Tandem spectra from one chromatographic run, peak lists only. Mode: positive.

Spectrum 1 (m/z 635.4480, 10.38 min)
abundant: 264.2685 523.3204 633.4346 635.4463. less abundant: 111.1172 213.1103 219.1742 262.2486 362.1906 370.3727 411.2010 450.0981 497.2749 515.8829 522.3109 632.4581 632.5896 632.6226.

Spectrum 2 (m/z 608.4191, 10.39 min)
abundant: 239.0508 355.0747 565.5728 605.4064 605.4592 606.4078 608.4221. less abundant: 117.0877 119.0858 238.2539 263.1747 283.2838 308.1539 383.2449 477.2460 493.2741 495.2787 605.5875.

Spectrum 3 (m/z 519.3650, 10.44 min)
abundant: 251.0439 307.1126 363.1712 407.2392 519.3681. less abundant: 111.1131 121.1075 149.0941 311.2010 325.1494 335.2160 373.1019 387.2522 395.0324 429.3331 471.2939 489.3117 517.3794.

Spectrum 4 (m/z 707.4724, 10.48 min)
abundant: 705.4549 707.4739. less abundant: 99.0843 133.0893 188.0959 200.1281 210.0858 295.1868 311.2430 327.2856 449.3438 565.5422 596.3402 645.2979 646.4714 647.4733 652.4832 705.5066.

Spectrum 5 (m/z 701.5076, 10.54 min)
abundant: 701.5046. less abundant: 97.0999 125.0150 170.0478 184.0735 204.1301 213.1048 235.1653 453.2595 459.3217 500.9050 578.5172 589.3779 590.5260 605.5508 606.5421 621.4116 698.4660.

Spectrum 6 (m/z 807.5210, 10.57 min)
abundant: 184.0730 311.1074 747.4906 804.5332 805.5131 805.5941 807.5192. less abundant: 185.0820 291.2114 310.2866 314.2207 323.1632 387.2329 434.1772 691.4513 711.6246 751.5395 803.5082.

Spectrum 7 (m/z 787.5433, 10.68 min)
abundant: 124.1147 184.0742 705.5350 729.5251 787.5391. less abundant: 87.0467 100.0790 121.1139 138.1268 193.1309 271.1724 311.1110 314.2036 563.2251 593.4056 706.5417 727.5209 784.1757.

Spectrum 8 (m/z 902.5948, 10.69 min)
abundant: 619.5289 902.5933. less abundant: 48.0553 169.1518 173.1593 208.1826 255.1490 284.9961 294.9339 406.1867 443.1957 444.2887 591.3573 622.3524 675.3516 728.4760 899.5851 900.5942.

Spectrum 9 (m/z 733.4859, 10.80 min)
abundant: 157.1228 170.0839 177.1159 184.0732 185.0774 203.1290 206.1463 207.1371 244.1691 591.5337 592.5402 619.5222 729.5144 730.4993 731.5193 731.5653 731.6138 733.4872.

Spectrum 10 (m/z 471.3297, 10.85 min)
abundant: 471.3293. less abundant: 138.0723 151.1119 190.0212 198.9962 228.0948 229.1106 236.1597 237.1413 242.9467 296.8042 306.8257 313.3680 379.2857 413.1282 426.2859 443.3128 469.3293.

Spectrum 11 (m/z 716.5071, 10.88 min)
abundant: 260.1589 266.1534 335.2205 391.2786 577.5197 578.5234 702.3990 716.5171. less abundant: 97.0979 101.0550 340.2958 381.2283 392.2773 457.2499 482.2580 553.3841 603.4102 669.3926.

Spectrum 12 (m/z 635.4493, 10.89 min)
abundant: 264.2684 633.4340 635.4503. less abundant: 250.2505 266.2800 409.1830 411.1932 521.3057 523.3209 632.3956 633.2212. low abundance: 101.0700 146.0732 233.2002 262.1603 282.2819 405.2439 618.6249.

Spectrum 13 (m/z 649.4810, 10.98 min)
abundant: 190.1228 211.0602 252.2634 264.2679 265.2700 282.2789 283.2744 286.1447 304.1554 305.1578 322.1655 350.1590 378.2246 490.3561 546.4092 647.4433 649.4717. less abundant: 245.1165.

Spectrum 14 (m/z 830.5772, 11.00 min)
abundant: 828.5609 830.5765. less abundant: 184.0755 332.1581 335.1693 648.6362 716.4312 768.5300. low abundance: 87.0449 153.0918 247.1014 252.1737 353.1774 356.1628 389.1930 689.6553 770.6671 773.6127.

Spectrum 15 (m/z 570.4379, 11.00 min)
abundant: 124.1106 265.2702 283.2632 284.2674 568.5880. less abundant: 115.0364 125.1193 156.1320 226.0765 282.2817 288.1128 288.1832 310.3010 329.1445 401.1927 461.3830 475.2820 566.6737.

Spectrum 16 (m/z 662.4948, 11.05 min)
abundant: 550.3706 662.4946. less abundant: 105.0010 153.0937 177.0231 237.1075 260.2416 265.2844 292.3040 362.3051 438.2485 495.2681 551.3240 551.3787 602.4588 632.4093 658.5884 660.6387.

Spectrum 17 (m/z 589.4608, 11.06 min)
abundant: 89.0582 587.5464. less abundant: 135.0062 191.1367 242.1725 245.0331 308.2897 338.2210 349.0990 415.1790 424.3711 457.2531 474.3706 475.2672 567.3058 586.8022 587.3657 587.6357.

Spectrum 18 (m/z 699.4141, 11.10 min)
abundant: 699.4120. less abundant: 115.1149 117.0857 120.9763 123.1152 173.1543 191.0876 299.2721 466.2995 484.2725 566.3228 567.3187 575.3370 599.4953 603.5097 624.4178 652.3566 696.5963.

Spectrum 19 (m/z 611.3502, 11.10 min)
abundant: 117.0943 313.1789 447.2943 553.3960 554.3892 609.3436. less abundant: 82.9428 87.0479 134.9972 216.9231 218.8362 221.0561 268.8519 310.3057 314.1867 346.3345 569.9807 596.5709.

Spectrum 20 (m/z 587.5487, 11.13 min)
abundant: 587.5490. less abundant: 162.1300 241.0982 256.2369 266.1377 296.1891 311.1842 325.2075 364.7222 457.2678 459.2821 459.3317 514.3506 525.4871 563.3711 584.6518 585.1638 585.6136.

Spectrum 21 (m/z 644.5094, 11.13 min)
abundant: 139.0731 211.0594 213.0757 229.0679 264.2693 455.3242 535.3208. less abundant: 151.0412 163.0780 167.0726 176.0677 194.0562 195.0652 231.0814 276.1601 530.3534 641.5343 642.5823.

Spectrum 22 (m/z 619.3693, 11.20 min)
abundant: 125.9929 181.0856 264.2669 283.2815 287.9444 362.3079 380.3293 393.9635 394.2950 423.1904 515.1852 532.5191 540.0106 541.0208 553.3757 558.0195 617.4785 619.3683.

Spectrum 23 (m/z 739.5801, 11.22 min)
abundant: 262.1426 306.1435 308.1508 309.1515 684.5091. less abundant: 120.9691 151.1135 164.0127 226.9503 231.1017 251.0965 269.1048 290.1357 326.1593 599.4891 735.4595 736.4576 737.4993.

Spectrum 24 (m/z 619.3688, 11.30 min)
abundant: 239.1793 264.2673 282.2809 393.9734 413.9789 619.3655. less abundant: 81.0727 87.0479 161.0183 212.9167 229.1267 254.2902 343.2055 447.3755 455.9811 562.4283 574.3705 616.6075.

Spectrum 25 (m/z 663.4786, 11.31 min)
abundant: 661.4638. less abundant: 101.0973 148.0769 158.1181 160.0436 173.1129 181.1282 264.2678 265.2762 288.1436 350.3051 437.2057 453.2812 459.2682 603.4675 642.4148 660.6537 661.6503.

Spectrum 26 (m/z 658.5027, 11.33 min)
abundant: 225.0773 544.3618 656.4865 658.5033. less abundant: 117.0192 165.0538 177.0872 197.0841 308.1547 411.0191 432.2314 469.6607 489.3230 545.3627 546.3679 549.3392 601.4265 640.5536.

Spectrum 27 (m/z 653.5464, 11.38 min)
abundant: 190.1210 191.1253 192.1378 218.1176 220.0990 225.0730 262.1072 264.1220 264.2685 265.1281 265.2688 280.1194 282.1320 544.3543 546.3710. less abundant: 208.8976 219.1274 434.2614.

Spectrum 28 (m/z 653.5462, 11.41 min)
abundant: 207.0635 225.0757 264.1223 282.1302 544.3597 546.3751. less abundant: 163.1131 190.1221 192.1365 193.1394 236.1252 243.0853 262.1133 263.1092 264.2690 265.1272 280.1190 432.2353.

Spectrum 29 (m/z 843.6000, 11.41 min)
abundant: 184.0691 203.1286 221.1387 543.5002 761.6026 762.6061 783.5790 784.5787 841.5802 843.6022. less abundant: 175.1321 216.1566 328.1564 395.1627 516.9809 590.0339 645.5350 677.5751.

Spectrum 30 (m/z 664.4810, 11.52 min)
abundant: 117.0901 181.0826 207.0724 225.0761 264.2704 265.2690 311.2891 496.2654 551.3216 551.3422 551.3494 602.4753 608.3986 661.4664 661.6357 662.4706 662.6227 664.4878.

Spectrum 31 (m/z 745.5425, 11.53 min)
abundant: 228.0854 267.2639 308.1615 308.3046 312.2227 554.4141 600.5187 603.5428 604.5370 605.5469 666.5264 667.5311 688.5162 689.5146 702.4010 742.5377 743.5193 745.5504.

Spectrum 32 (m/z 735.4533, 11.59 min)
abundant: 184.0739 317.1883 345.1830 735.4549. less abundant: 114.1343 125.0086 163.0375 163.1086 179.1727 235.1353 274.2015 292.2035 363.2016 373.2527 392.8517 447.0642 507.2792 592.5215.

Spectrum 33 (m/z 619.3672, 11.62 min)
abundant: 175.1324 191.1456 203.1403 233.1756 264.2689 282.2784 289.1800 293.1860 300.2913 352.3017 373.9746 391.9652 573.3632 604.6053 616.5407 617.4196 617.6025 619.3737.

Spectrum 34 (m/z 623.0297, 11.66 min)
abundant: 200.1672 264.2680 266.2794 311.9427 333.9429 341.3688 349.9614 352.9501 393.9701 415.9709 477.9860 540.0040 558.0065 606.6234 619.3610 620.3530 621.3588 623.0325.

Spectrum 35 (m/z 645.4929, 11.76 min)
abundant: 264.2657 608.4182. less abundant: 117.0896 177.0917 193.1176 252.2704 265.2745 282.2722 282.3206 410.2841 531.4067 532.3557 532.6631 587.4504 608.2737 609.4265 642.5966 643.6461.

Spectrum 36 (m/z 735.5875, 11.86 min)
abundant: 137.0981 179.1433 184.0689 186.0816 270.2035 279.1314 312.7396 313.2953 363.1863 391.2587 392.2606 410.2781 493.3994 521.3931 591.5327 651.5236 697.4611 733.5892.

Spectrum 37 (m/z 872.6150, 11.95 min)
abundant: 870.5987 870.6415 872.6157. less abundant: 145.0847 203.1254 213.2058 216.9314 218.9151 231.1399 251.1289 365.2257 420.2166 515.2820 535.1989 584.9257 670.4007 689.6526 812.6718.

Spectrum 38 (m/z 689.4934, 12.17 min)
abundant: 577.3669 689.4955. less abundant: 133.1054 261.1665 283.0098 306.8714 313.2770 336.8376 353.1524 401.0090 433.3378 448.3628 465.2509 485.2047 578.3787 579.3976 619.5267 645.6364.

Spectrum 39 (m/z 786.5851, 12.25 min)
abundant: 784.5710 786.5845. less abundant: 115.1129 146.9849 184.0735 186.1271 197.1135 271.1281 304.1470 345.2103 386.1924 419.2152 451.2290 460.3191 559.5351 674.4677 739.4350 741.4526.

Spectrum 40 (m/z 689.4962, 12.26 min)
abundant: 577.3687 689.4962. less abundant: 131.0309 161.0202 169.1104 216.9257 241.0710 247.0913 371.2071 465.2419 475.4887 523.3412 563.0956 578.3734 579.3807 580.3986 686.4426 686.6003.

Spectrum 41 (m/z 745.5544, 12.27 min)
abundant: 257.0660 603.5231 633.4317 702.4376 745.5580. less abundant: 85.1000 217.1044 237.1413 263.2404 308.3039 316.8544 341.3065 342.7660 403.2886 600.2268 604.5461 619.5182 701.4240.

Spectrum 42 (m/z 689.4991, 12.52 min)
abundant: 689.4955. less abundant: 121.0662 159.0918 214.0056 242.0683 253.1216 254.2139 256.1541 265.2531 309.3389 340.1224 386.3773 465.2665 467.3545 550.9837 577.3652 593.6139 620.5275.

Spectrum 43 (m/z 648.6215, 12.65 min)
abundant: 264.2681 265.2729 282.2788 646.6309. less abundant: 140.9035 175.0437 179.1744 211.2048 216.9284 218.9230 227.1409 233.1813 252.2639 252.9814 284.2813 286.9791 311.3055 375.4007.

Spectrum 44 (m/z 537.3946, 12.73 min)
abundant: 282.2771 537.3939. less abundant: 264.2669 283.2809. low abundance: 99.0962 107.0832 111.1215 173.0966 177.0921 222.2308 232.1659 242.2812 249.2146 264.3018 265.2682 283.2538 284.2517 299.3041.

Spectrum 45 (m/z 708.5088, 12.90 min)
abundant: 495.2678 496.2694 551.3273 553.3326 607.3895 608.3893 663.4484 664.4542 665.4510. less abundant: 95.0828 261.9567 304.1501 351.1617 462.2864 497.2619 552.3264 609.3895 706.5246.

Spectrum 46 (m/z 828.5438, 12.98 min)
abundant: 165.1129 166.0979. less abundant: 124.0885 146.9806 161.0536 162.1098 163.9983 167.1165 168.1044 170.0974 293.1659 518.3212 573.2280 685.4321 686.4604 687.4424 688.4244 826.6700.

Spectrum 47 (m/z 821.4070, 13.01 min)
abundant: 685.4393 686.4397. less abundant: 133.0868 153.1233 156.1141 156.1450 158.0912 158.1561 160.1058 161.0797 162.1084 255.1680 498.9883 607.3875 702.4338 753.6268 782.3875 817.0645.

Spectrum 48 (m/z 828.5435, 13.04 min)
abundant: 165.1151 166.0988. less abundant: 63.9184 124.0903 163.0966 164.0971 164.1162 164.1532 165.1505 167.1023 190.9034 277.1315 299.0553 313.1889 344.9595 592.9879 685.4380 702.4075.

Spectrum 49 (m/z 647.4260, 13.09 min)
abundant: 264.2678 265.2704 282.2810 630.6165 647.4332. less abundant: 91.0559 171.1248 216.9183 227.2008 241.1187 252.2658 253.2850 259.9209 347.3036 349.3775 351.2340 359.2103 371.1645.

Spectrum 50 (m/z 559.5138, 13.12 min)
abundant: 87.0456 136.0082 137.0930 181.0367 190.9032 249.1139 284.8080 299.3025 412.2640 413.2049 459.8116 463.1338 501.9321 515.3071 516.6640 557.4773 559.5186. less abundant: 219.0182.

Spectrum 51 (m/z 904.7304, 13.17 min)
abundant: 242.2838 663.4498. less abundant: 167.0543 185.0849 190.9285 225.0404 243.2864 247.1649 401.9933 415.1561 552.3337 607.3912 607.4773 664.4504 670.6037 671.8706 776.5086 904.7382.

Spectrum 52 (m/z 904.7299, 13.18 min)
abundant: 124.0878 242.2827 663.4449. less abundant: 206.1341 212.1972 216.9258 226.1208 247.1621 346.2639 427.8801 428.8304 551.3296 560.8575 607.3932 788.5152 789.5045 830.6673 839.6642.

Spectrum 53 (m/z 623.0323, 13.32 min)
abundant: 139.0904 180.9113 223.9381 224.9805 256.9432 264.2655 285.9569 328.7473 351.9756 352.7976 455.9894 477.9951 540.0074 541.0258 558.0158 559.0122 620.8810 623.0278.

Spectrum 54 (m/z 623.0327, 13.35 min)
abundant: 86.0397 226.9465 264.2650 266.9417 331.9570 333.9467 374.9546 393.9715 415.0620 415.9733 475.9863 477.9863 540.0049 540.6860 541.0069 558.0066 620.5734 623.0302.

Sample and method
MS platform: maXis
Study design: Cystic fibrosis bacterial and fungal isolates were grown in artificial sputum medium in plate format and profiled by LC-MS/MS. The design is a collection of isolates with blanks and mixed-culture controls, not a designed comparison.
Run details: run type: blank
Study: CF Strains ASM Media
Keywords: Cystic Fibrosis, isolates, pathogen
MassIVE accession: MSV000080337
